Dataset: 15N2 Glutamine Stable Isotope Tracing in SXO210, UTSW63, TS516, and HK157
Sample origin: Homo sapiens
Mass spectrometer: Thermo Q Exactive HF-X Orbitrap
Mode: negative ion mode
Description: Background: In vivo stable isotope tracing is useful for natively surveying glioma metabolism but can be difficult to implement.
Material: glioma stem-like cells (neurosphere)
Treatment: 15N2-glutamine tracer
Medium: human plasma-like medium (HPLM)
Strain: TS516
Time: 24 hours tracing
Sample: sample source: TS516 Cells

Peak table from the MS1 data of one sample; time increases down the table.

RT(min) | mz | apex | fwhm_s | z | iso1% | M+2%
2.82 | 105.920 | 3.6e5 | 9 | - | - | -
2.82 | 103.921 | 1.6e5 | 9 | - | - | -
2.82 | 107.920 | 6.6e4 | 8 | - | - | -
2.82 | 101.923 | 5.9e4 | 7 | - | - | -
2.82 | 273.065 | 5.0e4 | 21 | - | - | -
2.84 | 134.973 | 3.1e5 | 98 | 1 | 11 | -
2.84 | 354.052 | 2.5e5 | 34 | - | - | -
2.84 | 96.977 | 2.4e5 | 14 | - | - | -
2.84 | 160.015 | 2.3e5 | 25 | - | - | -
2.84 | 168.066 | 2.3e5 | 21 | 1 | 10 | -
2.84 | 102.923 | 5.2e4 | 6 | - | - | -
2.84 | 78.967 | 4.5e4 | 76 | - | - | -
2.86 | 166.054 | 7.7e5 | 89 | - | - | -
2.86 | 116.928 | 1.6e5 | 83 | - | - | -
2.86 | 214.145 | 1.1e5 | 41 | - | - | -
2.86 | 181.035 | 1.0e5 | 128 | - | - | -
2.86 | 258.921 | 7.9e4 | 91 | - | - | -
2.86 | 185.057 | 5.7e4 | 69 | - | - | -
2.86 | 163.015 | 5.7e4 | 139 | - | - | -
2.86 | 160.969 | 5.6e4 | 32 | - | - | -
2.86 | 174.964 | 5.5e4 | 41 | - | - | -
2.86 | 197.958 | 4.4e4 | 65 | - | - | -
2.86 | 744.555 | 4.3e4 | 43 | - | - | -
2.88 | 391.004 | 7.8e4 | 35 | - | - | -
2.88 | 109.942 | 7.3e4 | 34 | - | - | -
2.88 | 196.900 | 5.6e4 | 89 | - | - | -
2.88 | 173.515 | 5.3e4 | 36 | - | - | -
2.88 | 355.044 | 5.2e4 | 39 | - | - | -
2.90 | 291.200 | 6.7e4 | 13 | - | - | -
2.90 | 190.895 | 5.3e4 | 77 | - | - | -
2.90 | 203.021 | 5.0e4 | 92 | - | - | -
2.90 | 74.962 | 4.6e4 | 61 | - | - | -
2.90 | 154.936 | 4.6e4 | 81 | - | - | -
2.90 | 132.946 | 4.1e4 | 74 | - | - | -
2.92 | 115.040 | 5.8e5 | 23 | 1 | 6 | -
2.92 | 158.911 | 7.9e4 | 70 | - | - | -
2.92 | 384.834 | 6.3e4 | 18 | - | - | -
2.94 | 157.999 | 1.2e5 | 118 | - | - | -
2.94 | 211.028 | 7.8e4 | 16 | - | - | -
2.94 | 182.988 | 5.7e4 | 55 | - | - | -
2.94 | 125.006 | 4.0e4 | 19 | - | - | -
2.96 | 200.912 | 7.9e4 | 133 | - | - | -
2.96 | 150.056 | 5.1e4 | 22 | - | - | -
2.96 | 139.007 | 5.0e4 | 35 | - | - | -
2.97 | 360.239 | 1.3e5 | 81 | - | - | -
2.97 | 224.859 | 9.2e4 | 36 | - | - | -
2.97 | 238.900 | 4.3e4 | 34 | - | - | -
2.97 | 161.018 | 3.9e4 | 32 | - | - | -
2.99 | 220.887 | 1.0e5 | 91 | - | - | -
2.99 | 212.016 | 8.8e4 | 30 | - | - | -
2.99 | 185.082 | 8.2e4 | 43 | - | - | -
2.99 | 270.880 | 5.2e4 | 58 | - | - | -
2.99 | 212.874 | 4.6e4 | 64 | - | - | -
2.99 | 198.965 | 4.4e4 | 7 | - | - | -
2.99 | 173.082 | 4.0e4 | 25 | - | - | -
3.01 | 96.977 | 3.2e5 | 16 | - | - | -
3.01 | 124.998 | 3.0e5 | 5 | - | - | -
3.01 | 174.509 | 6.4e4 | 39 | - | - | -
3.01 | 83.025 | 5.1e4 | 35 | - | - | -
3.01 | 198.013 | 4.0e4 | 67 | - | - | -
3.03 | 92.928 | 1.5e5 | 85 | - | - | -
3.03 | 127.003 | 1.0e5 | 34 | - | - | -
3.03 | 157.989 | 9.2e4 | 98 | - | - | -
3.03 | 156.955 | 9.0e4 | 36 | - | - | -
3.03 | 270.935 | 8.9e4 | 83 | - | - | -
3.03 | 211.965 | 8.3e4 | 19 | - | - | -
3.03 | 96.985 | 6.4e4 | 82 | - | - | -
3.03 | 246.890 | 5.1e4 | 88 | - | - | -
3.03 | 120.020 | 4.6e4 | 14 | - | - | -
3.03 | 101.042 | 4.4e4 | 13 | - | - | -
3.03 | 233.924 | 4.0e4 | 35 | - | - | -
3.03 | 222.977 | 4.0e4 | 13 | - | - | -
3.05 | 152.986 | 3.3e5 | 13 | - | - | -
3.05 | 166.016 | 7.7e4 | 6 | - | - | -
3.05 | 223.030 | 6.0e4 | 15 | - | - | -
3.05 | 188.939 | 5.1e4 | 67 | - | - | -
3.05 | 241.072 | 4.6e4 | 51 | - | - | -
3.05 | 155.037 | 4.0e4 | 21 | - | - | -
3.07 | 138.987 | 2.7e5 | 93 | - | - | -
3.07 | 159.031 | 7.3e4 | 94 | - | - | -
3.07 | 137.991 | 6.7e4 | 92 | - | - | -
3.07 | 160.512 | 4.8e4 | 34 | - | - | -
3.07 | 185.005 | 4.1e4 | 15 | - | - | -
3.07 | 340.203 | 3.9e4 | 18 | - | - | -
3.09 | 152.939 | 1.0e5 | 85 | - | - | -
3.09 | 375.030 | 8.5e4 | 36 | - | - | -
3.09 | 87.046 | 4.2e4 | 14 | - | - | -
3.09 | 269.042 | 4.1e4 | 40 | - | - | -
3.11 | 94.982 | 1.4e5 | 13 | - | - | -
3.11 | 168.948 | 1.4e5 | 12 | - | - | -
3.11 | 164.038 | 8.5e4 | 20 | - | - | -
3.11 | 232.979 | 6.2e4 | 51 | - | - | -
3.11 | 184.963 | 5.0e4 | 26 | - | - | -
3.13 | 194.940 | 1.1e5 | 75 | - | - | -
3.13 | 174.964 | 4.8e4 | 28 | - | - | -
3.15 | 116.972 | 9.1e4 | 88 | - | - | -
3.17 | 142.957 | 8.3e4 | 15 | - | - | -
3.17 | 213.005 | 7.9e4 | 92 | - | - | -
3.17 | 188.010 | 5.4e4 | 37 | - | - | -
3.17 | 789.548 | 4.9e4 | 27 | - | - | -
3.17 | 141.937 | 3.9e4 | 16 | - | - | -
3.19 | 124.973 | 2.2e5 | 12 | - | - | -
3.21 | 184.938 | 9.5e4 | 139 | - | - | -
3.21 | 138.019 | 8.3e4 | 103 | - | - | -
3.21 | 212.027 | 5.6e4 | 34 | - | - | -
3.21 | 266.151 | 4.6e4 | 32 | - | - | -
3.21 | 101.042 | 4.4e4 | 11 | - | - | -
3.21 | 115.003 | 3.9e4 | 9 | - | - | -
3.23 | 132.020 | 9.7e4 | 39 | - | - | -
3.23 | 194.937 | 8.0e4 | 100 | - | - | -
3.23 | 176.010 | 5.6e4 | 64 | - | - | -
3.23 | 254.906 | 5.4e4 | 51 | - | - | -
3.23 | 220.944 | 5.2e4 | 15 | - | - | -
3.23 | 816.576 | 4.2e4 | 25 | - | - | -
3.25 | 176.983 | 5.3e5 | 108 | - | - | -
3.25 | 96.977 | 2.5e5 | 23 | - | - | -
3.25 | 109.025 | 5.3e4 | 9 | - | - | -
3.25 | 141.048 | 4.4e4 | 50 | - | - | -
3.25 | 198.060 | 4.0e4 | 7 | - | - | -
3.27 | 168.031 | 2.2e5 | 148 | - | - | -
3.27 | 160.015 | 2.1e5 | 25 | - | - | -
3.27 | 210.913 | 1.8e5 | 91 | - | - | -
3.27 | 254.961 | 1.2e5 | 58 | - | - | -
3.27 | 139.938 | 1.1e5 | 83 | - | - | -
3.27 | 309.170 | 6.9e4 | 41 | - | - | -
3.27 | 155.947 | 5.0e4 | 61 | - | - | -
3.27 | 305.215 | 4.5e4 | 53 | - | - | -
3.27 | 156.944 | 4.1e4 | 50 | - | - | -
3.29 | 196.065 | 5.4e5 | 21 | - | - | -
3.29 | 154.947 | 4.7e5 | 74 | - | - | -
3.29 | 180.974 | 6.6e4 | 16 | - | - | -
3.29 | 225.007 | 5.8e4 | 30 | - | - | -
3.29 | 150.988 | 5.7e4 | 25 | - | - | -
3.29 | 181.009 | 5.6e4 | 58 | - | - | -
3.29 | 192.087 | 4.5e4 | 19 | - | - | -
3.29 | 151.040 | 4.3e4 | 18 | - | - | -
3.29 | 134.925 | 4.2e4 | 18 | - | - | -
3.31 | 231.974 | 2.4e5 | 16 | - | - | -
3.31 | 136.943 | 1.7e5 | 72 | - | - | -
3.31 | 108.902 | 7.4e4 | 86 | - | - | -
3.31 | 101.080 | 4.7e4 | 18 | - | - | -
3.33 | 265.148 | 2.3e5 | 68 | - | - | -
3.33 | 124.973 | 2.2e5 | 5 | - | - | -
3.33 | 125.996 | 9.5e4 | 56 | - | - | -
3.33 | 168.999 | 9.3e4 | 23 | - | - | -
3.33 | 166.016 | 8.0e4 | 16 | - | - | -
3.33 | 160.999 | 5.4e4 | 46 | - | - | -
3.33 | 178.963 | 4.9e4 | 68 | - | - | -
3.33 | 120.020 | 4.6e4 | 15 | - | - | -
3.33 | 220.147 | 4.2e4 | 16 | - | - | -
3.33 | 161.018 | 3.9e4 | 12 | - | - | -
3.35 | 173.957 | 1.9e5 | 72 | - | - | -
3.35 | 99.006 | 1.7e5 | 99 | - | - | -
3.35 | 124.991 | 1.4e5 | 7 | - | - | -
3.35 | 198.954 | 1.4e5 | 35 | - | - | -
3.35 | 94.925 | 1.1e5 | 68 | - | - | -
3.35 | 371.059 | 1.0e5 | 35 | - | - | -
3.35 | 223.031 | 5.3e4 | 27 | - | - | -
3.35 | 237.124 | 5.3e4 | 74 | - | - | -
3.35 | 314.927 | 4.4e4 | 50 | - | - | -
3.35 | 123.020 | 4.4e4 | 44 | - | - | -
3.35 | 305.033 | 4.1e4 | 23 | - | - | -
3.36 | 100.004 | 2.0e5 | 107 | - | - | -
3.36 | 94.963 | 1.8e5 | 7 | - | - | -
3.36 | 293.175 | 1.4e5 | 103 | - | - | -
3.36 | 168.948 | 1.3e5 | 7 | - | - | -
3.36 | 134.996 | 8.6e4 | 58 | - | - | -
3.36 | 85.999 | 8.2e4 | 40 | - | - | -
3.36 | 135.985 | 7.9e4 | 35 | - | - | -
3.36 | 140.986 | 6.1e4 | 15 | - | - | -
3.36 | 141.923 | 5.7e4 | 90 | - | - | -
3.36 | 225.007 | 5.5e4 | 11 | - | - | -
3.36 | 152.017 | 4.6e4 | 16 | - | - | -
3.36 | 154.966 | 4.4e4 | 49 | - | - | -
3.38 | 72.993 | 7.3e5 | 18 | - | - | -
3.38 | 261.134 | 1.3e5 | 22 | - | - | -
3.38 | 211.964 | 1.0e5 | 28 | - | - | -
3.38 | 214.939 | 7.6e4 | 88 | - | - | -
3.38 | 292.891 | 7.1e4 | 34 | - | - | -
3.38 | 101.981 | 6.6e4 | 70 | - | - | -
3.38 | 186.007 | 6.5e4 | 75 | - | - | -
3.38 | 130.957 | 5.6e4 | 79 | - | - | -
3.38 | 277.184 | 5.6e4 | 54 | - | - | -
3.38 | 184.964 | 5.5e4 | 57 | - | - | -
3.38 | 233.041 | 4.7e4 | 96 | - | - | -
3.38 | 168.050 | 4.5e4 | 27 | - | - | -
3.38 | 172.098 | 4.5e4 | 28 | - | - | -
3.40 | 174.954 | 1.1e5 | 76 | - | - | -
3.40 | 224.859 | 8.8e4 | 12 | - | - | -
3.40 | 135.921 | 8.4e4 | 104 | - | - | -
3.40 | 150.947 | 5.5e4 | 16 | - | - | -
3.40 | 222.975 | 5.2e4 | 53 | - | - | -
3.40 | 173.515 | 4.4e4 | 29 | - | - | -
3.40 | 155.009 | 3.9e4 | 33 | - | - | -
3.42 | 166.054 | 7.8e5 | 16 | - | - | -
3.42 | 192.957 | 2.5e5 | 106 | - | - | -
3.42 | 232.924 | 2.3e5 | 56 | - | - | -
3.42 | 125.002 | 1.2e5 | 12 | - | - | -
3.42 | 171.066 | 1.2e5 | 21 | - | - | -
3.42 | 212.028 | 5.8e4 | 11 | - | - | -
3.42 | 143.035 | 5.5e4 | 19 | - | - | -
3.42 | 96.960 | 5.4e4 | 23 | - | - | -
3.42 | 213.186 | 4.4e4 | 62 | - | - | -
3.44 | 94.963 | 1.5e5 | 12 | - | - | -
3.44 | 156.001 | 1.4e5 | 90 | - | - | -
3.44 | 94.998 | 1.3e5 | 12 | - | - | -
3.44 | 213.018 | 1.2e5 | 39 | - | - | -
3.44 | 236.105 | 5.0e4 | 77 | - | - | -
3.44 | 79.957 | 4.3e4 | 35 | - | - | -
3.44 | 214.028 | 4.0e4 | 38 | - | - | -
3.46 | 162.077 | 3.7e5 | 14 | 1 | 6 | -
3.46 | 233.924 | 3.9e4 | 16 | - | - | -
3.48 | 212.013 | 5.7e4 | 14 | - | - | -
3.48 | 136.012 | 4.6e4 | 32 | - | - | -
3.48 | 187.026 | 4.3e4 | 53 | - | - | -
3.50 | 185.014 | 7.2e4 | 35 | - | - | -
3.50 | 139.978 | 5.7e4 | 47 | - | - | -
3.50 | 185.058 | 5.1e4 | 42 | - | - | -
3.50 | 367.046 | 3.9e4 | 93 | - | - | -
3.50 | 118.969 | 3.9e4 | 12 | - | - | -
3.52 | 212.080 | 7.5e4 | 36 | - | - | -
3.54 | 162.940 | 1.2e5 | 30 | - | - | -
3.56 | 166.016 | 6.6e4 | 25 | - | - | -
3.56 | 185.998 | 5.2e4 | 55 | - | - | -
3.58 | 384.959 | 8.9e4 | 11 | - | - | -
3.58 | 168.985 | 8.5e4 | 14 | - | - | -
3.60 | 73.970 | 2.7e5 | 6 | - | - | -
3.62 | 158.927 | 1.2e5 | 14 | - | - | -
3.62 | 212.016 | 8.2e4 | 25 | - | - | -
3.62 | 212.015 | 6.4e4 | 41 | - | - | -
3.62 | 124.991 | 6.2e4 | 6 | - | - | -
3.62 | 146.908 | 5.4e4 | 19 | - | - | -
3.62 | 289.011 | 4.1e4 | 33 | - | - | -
3.64 | 154.914 | 6.9e5 | 11 | - | - | -
3.64 | 72.993 | 3.8e5 | 14 | - | - | -
3.64 | 142.953 | 2.8e5 | 16 | - | - | -
3.64 | 272.032 | 1.5e5 | 107 | - | - | -
3.64 | 205.964 | 6.2e4 | 16 | - | - | -
3.66 | 146.966 | 8.3e5 | 142 | - | - | -
3.66 | 269.063 | 1.1e5 | 16 | - | - | -
3.66 | 121.944 | 1.0e5 | 95 | - | - | -
3.66 | 156.910 | 6.1e4 | 9 | - | - | -
3.66 | 108.983 | 4.1e4 | 28 | - | - | -
3.68 | 209.977 | 7.0e4 | 20 | - | - | -
3.68 | 117.931 | 5.5e4 | 9 | - | - | -
3.70 | 73.970 | 6.4e5 | 19 | - | - | -
3.70 | 115.934 | 1.9e5 | 15 | - | - | -
3.70 | 105.960 | 9.4e4 | 28 | - | - | -
3.70 | 131.908 | 7.1e4 | 14 | - | - | -
3.70 | 97.968 | 4.7e4 | 15 | - | - | -
3.70 | 110.981 | 4.0e4 | 50 | - | - | -
3.72 | 217.026 | 2.6e5 | 119 | 1 | 15 | -
3.72 | 233.103 | 6.9e4 | 12 | - | - | -
3.74 | 119.947 | 3.0e5 | 140 | - | - | -
3.74 | 200.129 | 8.6e4 | 8 | - | - | -
3.74 | 223.030 | 5.0e4 | 20 | - | - | -
3.74 | 185.005 | 3.9e4 | 34 | - | - | -
3.76 | 168.985 | 1.2e5 | 13 | - | - | -
3.76 | 384.959 | 8.0e4 | 11 | - | - | -
3.76 | 159.102 | 5.1e4 | 12 | - | - | -
3.78 | 158.046 | 5.3e4 | 9 | - | - | -
3.78 | 139.978 | 4.4e4 | 28 | - | - | -
3.78 | 109.026 | 3.9e4 | 35 | - | - | -
3.78 | 77.969 | 3.9e4 | 34 | - | - | -
3.79 | 109.025 | 4.4e4 | 50 | - | - | -
3.79 | 174.963 | 4.4e4 | 6 | - | - | -
3.79 | 164.049 | 4.1e4 | 50 | - | - | -
3.81 | 384.986 | 5.8e4 | 20 | - | - | -
3.83 | 148.015 | 1.3e5 | 99 | - | - | -
3.83 | 211.965 | 6.9e4 | 22 | - | - | -
3.83 | 497.167 | 4.1e4 | 32 | - | - | -
3.83 | 186.042 | 3.8e4 | 48 | - | - | -
3.85 | 157.989 | 7.2e4 | 47 | - | - | -
3.85 | 116.959 | 4.2e4 | 33 | - | - | -
3.87 | 152.939 | 9.0e4 | 35 | - | - | -
3.87 | 315.181 | 6.4e4 | 8 | - | - | -
3.87 | 168.913 | 5.8e4 | 23 | - | - | -
3.89 | 134.973 | 2.4e5 | 52 | - | - | -
3.89 | 156.955 | 7.8e4 | 66 | - | - | -
3.89 | 166.016 | 5.5e4 | 21 | - | - | -
3.91 | 224.858 | 7.1e4 | 15 | - | - | -
3.91 | 194.937 | 7.0e4 | 19 | - | - | -
3.91 | 198.965 | 5.1e4 | 13 | - | - | -
3.91 | 154.936 | 4.7e4 | 20 | - | - | -
3.91 | 205.026 | 4.6e4 | 39 | - | - | -
3.91 | 141.048 | 4.4e4 | 36 | - | - | -
3.93 | 72.993 | 5.3e5 | 14 | - | - | -
3.93 | 160.015 | 1.4e5 | 68 | - | - | -
3.93 | 194.940 | 1.0e5 | 50 | - | - | -
3.93 | 185.154 | 4.4e4 | 26 | - | - | -
3.93 | 229.039 | 3.9e4 | 15 | - | - | -
3.95 | 210.913 | 1.4e5 | 47 | - | - | -
3.95 | 254.874 | 6.3e4 | 66 | - | - | -
3.95 | 164.984 | 4.3e4 | 29 | - | - | -
3.95 | 101.080 | 4.3e4 | 33 | - | - | -
3.97 | 96.977 | 1.4e5 | 67 | - | - | -
3.97 | 384.957 | 6.7e4 | 25 | - | - | -
3.97 | 110.899 | 4.9e4 | 22 | - | - | -
3.97 | 238.901 | 4.0e4 | 33 | - | - | -
3.99 | 73.018 | 5.6e4 | 22 | - | - | -
4.01 | 190.895 | 4.7e4 | 19 | - | - | -
4.03 | 192.066 | 1.3e5 | 16 | - | - | -
4.03 | 126.019 | 5.6e4 | 36 | - | - | -
4.03 | 98.967 | 4.5e4 | 25 | - | - | -
4.05 | 169.030 | 1.7e5 | 28 | - | - | -
4.05 | 242.985 | 1.4e5 | 249 | - | - | -
4.05 | 270.935 | 9.9e4 | 126 | - | - | -
4.05 | 385.114 | 8.4e4 | 42 | - | - | -
4.05 | 296.006 | 5.6e4 | 59 | - | - | -
4.05 | 167.010 | 5.0e4 | 71 | - | - | -
4.05 | 150.947 | 4.5e4 | 39 | - | - | -
4.05 | 223.919 | 4.4e4 | 60 | - | - | -
4.05 | 141.020 | 4.2e4 | 32 | - | - | -
4.05 | 203.032 | 4.2e4 | 11 | - | - | -
4.07 | 196.900 | 6.8e4 | 87 | - | - | -
4.09 | 213.018 | 9.3e4 | 6 | - | - | -
4.09 | 224.859 | 7.0e4 | 19 | - | - | -
4.09 | 167.057 | 5.0e4 | 89 | - | - | -
4.09 | 160.512 | 4.7e4 | 7 | - | - | -
4.09 | 246.890 | 4.3e4 | 35 | - | - | -
4.11 | 215.021 | 5.3e4 | 75 | - | - | -
4.13 | 138.987 | 2.3e5 | 61 | - | - | -
4.13 | 105.017 | 5.1e4 | 43 | - | - | -
4.15 | 166.054 | 6.7e5 | 15 | - | - | -
4.15 | 169.029 | 1.6e5 | 12 | - | - | -
4.15 | 198.954 | 1.1e5 | 50 | - | - | -
4.15 | 385.109 | 8.9e4 | 46 | - | - | -
4.15 | 168.993 | 8.4e4 | 35 | - | - | -
4.15 | 73.041 | 7.0e4 | 38 | - | - | -
4.15 | 137.991 | 6.5e4 | 34 | - | - | -
4.15 | 185.014 | 4.6e4 | 27 | - | - | -
4.15 | 225.007 | 4.2e4 | 48 | - | - | -
4.17 | 160.969 | 5.8e4 | 36 | - | - | -
4.19 | 76.970 | 5.7e5 | 6 | - | - | -
4.19 | 140.986 | 6.1e4 | 26 | - | - | -
4.19 | 160.949 | 5.5e4 | 94 | - | - | -
4.19 | 224.013 | 4.0e4 | 32 | - | - | -
4.21 | 180.926 | 3.9e4 | 84 | - | - | -
4.22 | 190.054 | 4.0e5 | 9 | - | - | -
4.22 | 775.951 | 5.9e4 | 12 | - | - | -
4.22 | 197.958 | 4.1e4 | 11 | - | - | -
4.24 | 101.079 | 5.0e4 | 73 | - | - | -
4.24 | 230.913 | 4.8e4 | 76 | - | - | -
4.24 | 786.529 | 3.9e4 | 22 | - | - | -
4.26 | 172.929 | 1.0e5 | 69 | - | - | -
4.26 | 94.998 | 6.3e4 | 11 | - | - | -
4.26 | 73.041 | 4.6e4 | 11 | - | - | -
4.26 | 135.986 | 4.3e4 | 22 | - | - | -
4.28 | 720.897 | 1.1e5 | 14 | 2 | 81 | -
4.28 | 212.874 | 4.8e4 | 34 | - | - | -
4.30 | 126.017 | 5.6e5 | 272 | - | - | -
4.30 | 262.872 | 4.2e4 | 76 | - | - | -
4.30 | 159.066 | 4.0e4 | 18 | - | - | -
4.32 | 136.999 | 7.3e5 | 12 | - | - | -
4.32 | 146.046 | 9.9e4 | 11 | - | - | -
4.32 | 384.986 | 8.1e4 | 51 | - | - | -
4.32 | 384.984 | 7.2e4 | 40 | - | - | -
4.32 | 188.939 | 6.9e4 | 76 | - | - | -
4.32 | 278.845 | 4.0e4 | 45 | - | - | -
4.32 | 386.977 | 3.9e4 | 99 | - | - | -
4.34 | 384.830 | 1.0e5 | 108 | - | - | -
4.34 | 482.254 | 6.7e4 | 27 | - | - | -
4.34 | 125.002 | 4.4e4 | 23 | - | - | -
4.34 | 776.453 | 4.0e4 | 22 | - | - | -
4.36 | 133.991 | 4.6e5 | 9 | - | - | -
4.36 | 125.001 | 2.0e5 | 5 | - | - | -
4.36 | 483.262 | 5.8e4 | 16 | - | - | -
4.38 | 329.085 | 7.9e4 | 12 | - | - | -
4.38 | 757.915 | 5.8e4 | 9 | - | - | -
4.38 | 80.965 | 5.7e4 | 14 | - | - | -
4.38 | 303.069 | 4.8e4 | 12 | - | - | -
4.40 | 348.092 | 8.9e4 | 11 | - | - | -
4.40 | 216.124 | 7.8e4 | 8 | - | - | -
4.40 | 288.071 | 7.5e4 | 11 | - | - | -
4.40 | 134.018 | 4.7e4 | 11 | - | - | -
4.40 | 134.076 | 4.5e4 | 9 | - | - | -
4.42 | 166.054 | 7.0e5 | 16 | - | - | -
4.42 | 266.089 | 3.2e5 | 12 | 1 | 12 | -
4.42 | 168.985 | 1.2e5 | 28 | - | - | -
4.42 | 95.025 | 6.2e4 | 27 | - | - | -
4.42 | 135.044 | 6.0e4 | 9 | - | - | -
4.42 | 168.995 | 5.5e4 | 22 | - | - | -
4.42 | 158.082 | 4.6e4 | 14 | - | - | -
4.42 | 304.045 | 4.2e4 | 11 | - | - | -
4.44 | 302.066 | 3.5e5 | 11 | - | - | -
4.44 | 117.055 | 1.2e5 | 10 | - | - | -
4.44 | 304.063 | 1.1e5 | 12 | - | - | -
4.44 | 152.017 | 5.2e4 | 13 | - | - | -
4.46 | 326.110 | 6.0e5 | 12 | 1 | 14 | -
4.46 | 178.072 | 6.4e4 | 9 | - | - | -
4.46 | 326.851 | 4.3e4 | 94 | - | - | -
4.48 | 168.993 | 8.6e4 | 27 | - | - | -
4.48 | 482.756 | 5.1e4 | 31 | - | - | -
4.48 | 229.055 | 4.0e4 | 16 | - | - | -
4.50 | 169.030 | 1.7e5 | 10 | - | - | -
4.50 | 384.959 | 1.1e5 | 34 | - | - | -
4.50 | 385.113 | 8.6e4 | 12 | - | - | -
4.50 | 127.999 | 4.2e4 | 54 | - | - | -
4.52 | 168.949 | 1.5e5 | 8 | - | - | -
4.52 | 224.069 | 6.6e4 | 10 | - | - | -
